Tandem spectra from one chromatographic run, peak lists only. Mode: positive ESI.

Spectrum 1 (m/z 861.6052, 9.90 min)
199.172 = 8, 227.204 = 9, 228.207 = 5, 861.606 = 1000

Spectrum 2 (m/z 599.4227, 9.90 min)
315.146 = 6, 597.444 = 47, 599.423 = 1000

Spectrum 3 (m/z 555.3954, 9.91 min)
271.120 = 5, 553.408 = 20, 553.893 = 7, 555.396 = 1000

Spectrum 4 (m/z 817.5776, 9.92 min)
199.172 = 7, 227.205 = 6, 817.578 = 1000

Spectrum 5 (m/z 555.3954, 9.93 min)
271.119 = 7, 553.413 = 22, 555.395 = 1000

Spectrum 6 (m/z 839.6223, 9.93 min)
171.141 = 667, 172.144 = 74, 199.172 = 968, 200.176 = 130,
227.204 = 1000, 228.208 = 157, 255.236 = 699, 256.239 = 125,
339.332 = 120

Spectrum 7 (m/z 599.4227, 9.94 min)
89.060 = 5, 133.088 = 6, 227.203 = 5, 315.145 = 7,
509.391 = 13, 596.420 = 5, 597.444 = 94, 599.422 = 1000

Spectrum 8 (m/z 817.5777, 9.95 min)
199.172 = 7, 227.204 = 7, 817.579 = 1000

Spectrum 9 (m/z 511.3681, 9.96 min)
509.387 = 10, 511.368 = 1000

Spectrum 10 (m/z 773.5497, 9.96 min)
184.076 = 7, 773.551 = 1000

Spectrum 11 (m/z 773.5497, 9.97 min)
184.076 = 6, 199.172 = 5, 227.204 = 5, 773.551 = 1000

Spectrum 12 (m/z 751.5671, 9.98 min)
171.140 = 107, 199.172 = 955, 200.175 = 132, 227.204 = 1000,
228.207 = 160, 255.236 = 116, 339.331 = 133

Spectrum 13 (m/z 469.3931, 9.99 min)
467.341 = 345, 469.393 = 1000

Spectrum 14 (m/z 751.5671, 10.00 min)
171.140 = 417, 172.144 = 43, 199.172 = 961, 200.176 = 131,
227.204 = 1000, 228.207 = 160, 255.236 = 462, 256.239 = 83,
339.330 = 259, 340.334 = 53

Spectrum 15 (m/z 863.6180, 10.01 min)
861.603 = 627, 863.618 = 1000

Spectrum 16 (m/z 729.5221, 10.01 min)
339.331 = 12, 729.523 = 1000

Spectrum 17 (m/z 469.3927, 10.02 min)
467.341 = 374, 469.393 = 1000

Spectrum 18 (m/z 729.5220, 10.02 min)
339.330 = 10, 729.523 = 1000

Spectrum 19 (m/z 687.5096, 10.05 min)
685.494 = 505, 687.509 = 1000

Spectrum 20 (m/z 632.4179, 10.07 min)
227.203 = 100, 283.265 = 11, 311.296 = 11, 495.448 = 13,
575.437 = 15, 629.460 = 32, 629.496 = 22, 630.441 = 14,
630.497 = 13, 632.417 = 1000

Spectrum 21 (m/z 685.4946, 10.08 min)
339.331 = 9, 685.495 = 1000

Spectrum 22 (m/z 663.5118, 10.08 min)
171.140 = 109, 199.172 = 957, 200.175 = 125, 227.203 = 1000,
228.207 = 164, 255.235 = 114, 339.330 = 319, 340.334 = 58,
661.458 = 469, 661.959 = 335

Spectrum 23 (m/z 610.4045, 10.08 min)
227.203 = 110, 228.207 = 12, 283.267 = 9, 385.228 = 9,
487.382 = 20, 547.405 = 31, 548.407 = 13, 607.425 = 72,
608.428 = 29, 610.404 = 1000

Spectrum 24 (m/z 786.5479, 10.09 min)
184.076 = 779, 185.078 = 40, 524.509 = 24, 729.519 = 26,
783.570 = 50, 784.571 = 27, 786.547 = 1000

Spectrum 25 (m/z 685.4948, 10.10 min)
685.495 = 1000, 685.845 = 17, 685.936 = 12

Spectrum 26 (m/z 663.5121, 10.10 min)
171.140 = 480, 199.172 = 901, 200.175 = 129, 227.203 = 1000,
228.207 = 152, 255.235 = 548, 256.239 = 98, 339.330 = 124,
661.457 = 680, 661.959 = 503

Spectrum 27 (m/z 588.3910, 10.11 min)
227.203 = 92, 228.207 = 15, 255.234 = 7, 585.435 = 10,
586.443 = 5, 588.391 = 1000

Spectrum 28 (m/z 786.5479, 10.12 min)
184.075 = 732, 185.079 = 38, 783.566 = 48, 784.571 = 26,
786.548 = 1000

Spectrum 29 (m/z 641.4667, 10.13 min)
641.467 = 1000, 641.805 = 6

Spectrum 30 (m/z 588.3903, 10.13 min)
227.203 = 60, 228.207 = 10, 558.022 = 6, 585.439 = 10,
585.477 = 6, 586.444 = 7, 588.390 = 1000

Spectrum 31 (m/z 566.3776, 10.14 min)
227.203 = 78, 228.206 = 14, 282.285 = 6, 566.377 = 1000

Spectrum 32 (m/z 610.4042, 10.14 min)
145.062 = 54, 227.202 = 81, 283.266 = 64, 311.297 = 38,
487.382 = 115, 547.401 = 239, 548.410 = 77, 607.426 = 295,
608.426 = 155, 610.404 = 1000

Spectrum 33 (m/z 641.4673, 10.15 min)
641.468 = 1000, 641.806 = 9

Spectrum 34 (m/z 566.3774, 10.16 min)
227.203 = 61, 228.207 = 11, 310.314 = 6, 566.377 = 1000

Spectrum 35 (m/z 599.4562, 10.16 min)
597.440 = 1000, 599.455 = 520

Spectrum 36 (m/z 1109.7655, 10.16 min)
227.203 = 32, 228.208 = 14, 1105.674 = 11, 1105.824 = 6,
1106.680 = 14, 1107.682 = 9, 1109.765 = 1000

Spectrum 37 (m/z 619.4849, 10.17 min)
171.140 = 548, 199.172 = 929, 227.203 = 1000, 228.207 = 174,
255.235 = 664, 393.976 = 174, 476.001 = 194, 477.996 = 360,
540.012 = 958, 558.024 = 316

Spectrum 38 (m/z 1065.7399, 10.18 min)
227.204 = 29, 228.207 = 12, 1065.740 = 1000

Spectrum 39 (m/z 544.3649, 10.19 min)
227.203 = 85, 228.208 = 16, 541.404 = 5, 541.447 = 9,
544.364 = 1000

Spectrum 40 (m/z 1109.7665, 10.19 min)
133.088 = 5, 227.203 = 38, 228.206 = 13, 1105.673 = 14,
1105.807 = 7, 1106.676 = 21, 1106.821 = 7, 1107.659 = 10,
1107.711 = 14, 1109.767 = 1000

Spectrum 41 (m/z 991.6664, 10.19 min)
227.202 = 16, 931.592 = 6, 987.558 = 6, 987.705 = 65,
988.053 = 11, 988.553 = 5, 988.714 = 66, 989.709 = 33,
990.147 = 7, 991.666 = 1000

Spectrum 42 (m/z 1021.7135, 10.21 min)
227.203 = 25, 228.207 = 12, 1021.713 = 1000

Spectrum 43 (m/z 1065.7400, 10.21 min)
227.203 = 28, 228.206 = 11, 1061.788 = 6, 1065.740 = 1000

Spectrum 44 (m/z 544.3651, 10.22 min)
171.141 = 10, 227.203 = 24, 228.203 = 7, 541.412 = 19,
541.453 = 12, 542.415 = 7, 542.454 = 8, 544.365 = 1000

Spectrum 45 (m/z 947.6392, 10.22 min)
227.203 = 13, 228.208 = 7, 721.445 = 11, 943.679 = 65,
944.683 = 52, 945.681 = 33, 947.639 = 1000

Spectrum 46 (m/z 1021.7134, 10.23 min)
227.203 = 26, 228.207 = 11, 1021.714 = 1000

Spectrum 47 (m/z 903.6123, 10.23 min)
227.204 = 14, 228.207 = 6, 677.418 = 22, 678.424 = 7,
899.652 = 42, 900.656 = 57, 901.652 = 26, 903.612 = 1000

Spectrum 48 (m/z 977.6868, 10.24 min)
227.203 = 21, 228.207 = 11, 977.686 = 1000

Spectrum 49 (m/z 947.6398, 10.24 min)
227.204 = 16, 228.207 = 7, 889.607 = 6, 943.551 = 5,
943.675 = 71, 944.685 = 68, 945.027 = 6, 945.673 = 33,
946.110 = 5, 947.638 = 1000

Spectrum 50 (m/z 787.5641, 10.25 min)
184.076 = 1000, 185.079 = 55, 785.515 = 62, 787.563 = 535

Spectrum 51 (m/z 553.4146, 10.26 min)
142.940 = 8, 550.635 = 55, 551.638 = 23, 553.414 = 1000

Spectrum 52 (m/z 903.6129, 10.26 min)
227.204 = 12, 228.208 = 7, 677.416 = 15, 899.654 = 47,
900.657 = 51, 901.652 = 29, 903.613 = 1000

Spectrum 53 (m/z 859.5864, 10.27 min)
227.204 = 14, 633.389 = 43, 634.393 = 12, 855.627 = 29,
856.630 = 42, 857.626 = 21, 859.585 = 1000

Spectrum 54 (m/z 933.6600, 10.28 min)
227.204 = 19, 228.207 = 9, 933.660 = 1000

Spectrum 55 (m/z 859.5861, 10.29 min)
227.204 = 14, 633.392 = 36, 634.396 = 12, 855.626 = 31,
856.631 = 42, 857.621 = 16, 859.586 = 1000

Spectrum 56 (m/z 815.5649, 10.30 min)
184.076 = 34, 227.203 = 10, 589.364 = 57, 590.368 = 17,
811.602 = 13, 812.603 = 21, 813.590 = 14, 815.563 = 1000

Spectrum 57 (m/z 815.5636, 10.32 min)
184.076 = 31, 227.203 = 6, 589.364 = 49, 590.367 = 15,
811.607 = 11, 812.607 = 18, 813.603 = 11, 815.564 = 1000

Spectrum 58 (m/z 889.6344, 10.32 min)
227.204 = 15, 228.207 = 8, 889.634 = 1000

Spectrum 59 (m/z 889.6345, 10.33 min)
227.204 = 19, 228.207 = 10, 889.635 = 1000

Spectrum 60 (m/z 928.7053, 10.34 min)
199.172 = 57, 227.204 = 1000, 228.207 = 160, 255.236 = 59,
283.267 = 35, 928.704 = 129

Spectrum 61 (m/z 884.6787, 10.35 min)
199.172 = 39, 227.204 = 1000, 228.207 = 156, 255.235 = 46,
884.678 = 159

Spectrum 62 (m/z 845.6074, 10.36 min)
227.204 = 11, 228.207 = 6, 845.608 = 1000

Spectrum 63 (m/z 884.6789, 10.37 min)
199.172 = 56, 227.204 = 1000, 228.207 = 154, 255.236 = 61,
884.678 = 150

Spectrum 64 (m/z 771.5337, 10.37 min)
101.062 = 22, 184.075 = 90, 227.204 = 11, 489.275 = 7,
545.338 = 137, 546.340 = 46, 573.364 = 7, 768.579 = 19,
769.551 = 15, 771.533 = 1000

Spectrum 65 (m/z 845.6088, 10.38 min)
227.204 = 19, 228.207 = 10, 845.609 = 1000

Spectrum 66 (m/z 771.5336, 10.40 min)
101.062 = 41, 184.076 = 207, 185.080 = 16, 357.283 = 16,
489.280 = 22, 545.338 = 94, 546.342 = 32, 768.576 = 35,
769.565 = 26, 771.534 = 1000

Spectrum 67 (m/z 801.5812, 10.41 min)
227.204 = 8, 801.581 = 1000

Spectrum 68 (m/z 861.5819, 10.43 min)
171.140 = 82, 227.204 = 130, 255.237 = 26, 283.267 = 84,
801.581 = 147, 802.583 = 66, 803.597 = 16, 858.631 = 15,
859.589 = 38, 861.583 = 1000

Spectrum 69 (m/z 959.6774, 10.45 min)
171.140 = 7, 227.202 = 14, 309.284 = 12, 367.364 = 6,
832.586 = 6, 955.706 = 8, 957.666 = 10, 959.676 = 1000

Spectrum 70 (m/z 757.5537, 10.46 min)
227.204 = 5, 757.554 = 1000

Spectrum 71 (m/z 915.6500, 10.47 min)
171.139 = 6, 172.145 = 6, 227.204 = 13, 309.284 = 11,
310.284 = 6, 311.295 = 6, 367.361 = 5, 913.648 = 5,
915.650 = 1000

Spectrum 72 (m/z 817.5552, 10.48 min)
171.140 = 50, 184.076 = 69, 227.205 = 75, 283.267 = 61,
757.554 = 113, 758.559 = 59, 814.568 = 18, 815.067 = 16,
815.570 = 89, 817.555 = 1000

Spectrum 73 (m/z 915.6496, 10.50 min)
171.141 = 9, 227.200 = 5, 309.279 = 8, 310.288 = 10,
367.363 = 7, 913.623 = 9, 915.649 = 1000

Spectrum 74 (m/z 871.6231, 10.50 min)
171.141 = 10, 227.203 = 9, 309.280 = 5, 367.361 = 7,
871.622 = 1000

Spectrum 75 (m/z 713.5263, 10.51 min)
713.527 = 1000

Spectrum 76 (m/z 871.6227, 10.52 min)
171.139 = 8, 227.206 = 7, 309.281 = 7, 310.288 = 7,
367.361 = 10, 871.623 = 1000

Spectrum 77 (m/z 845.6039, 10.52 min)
117.094 = 5, 171.140 = 62, 227.203 = 11, 309.283 = 67,
310.286 = 8, 367.361 = 11, 757.562 = 12, 843.575 = 41,
844.072 = 31, 845.601 = 1000

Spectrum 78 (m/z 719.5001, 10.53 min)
416.321 = 48, 715.533 = 371, 716.536 = 1000, 717.539 = 190,
719.500 = 339

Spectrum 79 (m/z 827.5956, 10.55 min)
171.140 = 5, 227.204 = 7, 309.282 = 5, 367.362 = 8,
827.595 = 1000

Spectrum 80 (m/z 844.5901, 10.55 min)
117.093 = 7, 171.140 = 29, 175.134 = 9, 227.201 = 18,
309.283 = 29, 367.359 = 22, 368.366 = 7, 757.543 = 8,
842.568 = 7, 844.590 = 1000

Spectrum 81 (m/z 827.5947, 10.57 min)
171.140 = 8, 227.203 = 6, 367.361 = 7, 827.594 = 1000

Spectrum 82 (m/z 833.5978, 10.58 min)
117.092 = 386, 175.134 = 272, 186.125 = 114, 227.202 = 75,
233.177 = 177, 291.219 = 72, 775.544 = 77, 829.602 = 1000,
830.606 = 949, 831.607 = 257

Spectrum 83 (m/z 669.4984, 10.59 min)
469.320 = 7, 669.499 = 1000

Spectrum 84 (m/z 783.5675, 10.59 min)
184.075 = 27, 227.203 = 6, 367.362 = 8, 783.567 = 1000

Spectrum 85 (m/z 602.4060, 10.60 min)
227.203 = 85, 228.207 = 12, 255.234 = 30, 256.239 = 6,
283.267 = 7, 599.460 = 9, 600.399 = 7, 600.441 = 6,
602.406 = 1000

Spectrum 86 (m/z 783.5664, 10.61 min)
184.075 = 25, 783.567 = 1000

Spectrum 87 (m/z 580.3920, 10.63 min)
227.202 = 39, 228.207 = 6, 255.235 = 31, 256.238 = 7,
282.280 = 11, 296.261 = 14, 517.434 = 6, 578.428 = 8,
578.667 = 8, 580.393 = 1000

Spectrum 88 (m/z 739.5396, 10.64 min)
157.124 = 7, 227.203 = 5, 739.539 = 1000

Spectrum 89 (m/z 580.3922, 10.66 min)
227.203 = 18, 228.205 = 8, 255.234 = 26, 256.237 = 9,
279.235 = 14, 310.311 = 11, 367.355 = 10, 577.389 = 9,
578.670 = 12, 580.391 = 1000

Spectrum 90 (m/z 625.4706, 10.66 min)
425.293 = 6, 540.011 = 6, 622.033 = 47, 623.036 = 11,
625.471 = 1000

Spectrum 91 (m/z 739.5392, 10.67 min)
157.124 = 21, 739.539 = 1000

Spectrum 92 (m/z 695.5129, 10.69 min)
695.513 = 1000

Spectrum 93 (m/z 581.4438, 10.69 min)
580.391 = 12, 580.890 = 6, 581.444 = 1000

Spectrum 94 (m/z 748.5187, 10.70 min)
157.123 = 11, 184.074 = 11, 227.202 = 27, 241.219 = 15,
689.508 = 15, 745.527 = 25, 745.586 = 16, 746.486 = 10,
746.530 = 15, 748.518 = 1000

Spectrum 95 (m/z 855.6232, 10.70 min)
117.091 = 39, 175.134 = 27, 227.202 = 14, 233.177 = 16,
851.575 = 9, 852.073 = 18, 852.586 = 24, 853.085 = 11,
853.601 = 36, 855.624 = 1000

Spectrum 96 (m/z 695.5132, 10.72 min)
227.202 = 6, 339.271 = 5, 414.304 = 11, 693.489 = 6,
695.512 = 1000

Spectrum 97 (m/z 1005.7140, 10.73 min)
227.203 = 12, 228.206 = 6, 255.236 = 13, 256.238 = 6,
1005.714 = 1000

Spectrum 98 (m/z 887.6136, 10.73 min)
117.093 = 9, 255.233 = 8, 633.385 = 9, 661.424 = 11,
883.652 = 17, 884.656 = 23, 885.638 = 29, 886.080 = 5,
887.614 = 1000

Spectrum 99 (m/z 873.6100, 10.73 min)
117.093 = 9, 175.134 = 6, 186.127 = 8, 233.176 = 6,
871.620 = 133, 873.610 = 1000

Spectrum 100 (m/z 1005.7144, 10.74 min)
227.202 = 15, 228.207 = 5, 255.234 = 12, 256.236 = 9,
1005.713 = 1000

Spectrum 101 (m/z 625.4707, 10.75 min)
393.974 = 31, 477.993 = 53, 540.012 = 129, 558.023 = 38,
622.034 = 1000, 623.037 = 245, 625.471 = 353

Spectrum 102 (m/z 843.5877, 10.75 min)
227.203 = 10, 255.233 = 9, 589.361 = 35, 590.363 = 8,
617.390 = 36, 618.398 = 12, 839.629 = 10, 840.637 = 17,
841.612 = 21, 843.587 = 1000

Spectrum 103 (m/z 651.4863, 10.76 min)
227.205 = 7, 283.267 = 8, 308.266 = 6, 309.265 = 8,
355.267 = 12, 371.259 = 7, 509.461 = 14, 648.444 = 12,
649.471 = 10, 651.486 = 1000

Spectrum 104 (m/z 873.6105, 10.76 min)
117.092 = 9, 871.620 = 53, 873.610 = 1000

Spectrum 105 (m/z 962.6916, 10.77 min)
961.688 = 1000, 962.691 = 490

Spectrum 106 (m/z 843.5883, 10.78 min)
227.200 = 9, 481.481 = 6, 589.363 = 29, 590.365 = 11,
617.392 = 18, 618.397 = 11, 839.631 = 13, 840.636 = 16,
841.611 = 34, 843.588 = 1000

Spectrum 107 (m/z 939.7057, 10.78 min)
199.171 = 47, 227.202 = 975, 228.206 = 149, 255.234 = 1000,
256.237 = 171, 283.264 = 55

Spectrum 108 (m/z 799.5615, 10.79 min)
227.201 = 15, 545.335 = 62, 546.338 = 19, 573.366 = 59,
574.367 = 19, 796.527 = 11, 796.604 = 12, 797.579 = 20,
798.031 = 10, 799.561 = 1000

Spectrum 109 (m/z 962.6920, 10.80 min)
961.152 = 11, 962.692 = 1000

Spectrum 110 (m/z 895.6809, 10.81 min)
227.203 = 1000, 228.206 = 152, 255.234 = 976, 256.238 = 173

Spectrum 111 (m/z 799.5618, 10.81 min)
184.078 = 9, 255.235 = 10, 545.335 = 70, 546.344 = 12,
573.367 = 69, 574.370 = 10, 796.522 = 9, 796.613 = 11,
797.589 = 35, 799.562 = 1000

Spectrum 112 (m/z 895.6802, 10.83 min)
199.171 = 74, 227.203 = 1000, 228.206 = 152, 255.234 = 963,
256.238 = 168, 283.266 = 83

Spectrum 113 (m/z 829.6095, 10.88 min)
829.610 = 1000

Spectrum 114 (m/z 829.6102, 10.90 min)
227.203 = 6, 255.235 = 5, 829.610 = 1000

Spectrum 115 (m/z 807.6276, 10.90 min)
199.172 = 45, 227.203 = 1000, 228.206 = 155, 255.235 = 978,
256.239 = 185, 283.266 = 42

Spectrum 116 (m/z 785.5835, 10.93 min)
785.584 = 1000

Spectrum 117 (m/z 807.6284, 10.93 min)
199.171 = 79, 227.203 = 996, 228.207 = 163, 255.235 = 1000,
256.238 = 177, 283.267 = 87

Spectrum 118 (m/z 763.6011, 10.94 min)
227.203 = 1000, 228.206 = 157, 255.235 = 994, 256.238 = 189,
283.266 = 30

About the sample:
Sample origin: Homo sapiens
Instrument: maXis
Study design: Human fecal samples analysed by untargeted LC-MS metabolomics.
Preparation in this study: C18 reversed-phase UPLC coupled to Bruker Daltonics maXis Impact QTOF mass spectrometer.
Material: feces
Method: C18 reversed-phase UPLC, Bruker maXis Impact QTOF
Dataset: ONR - Human- QTOF
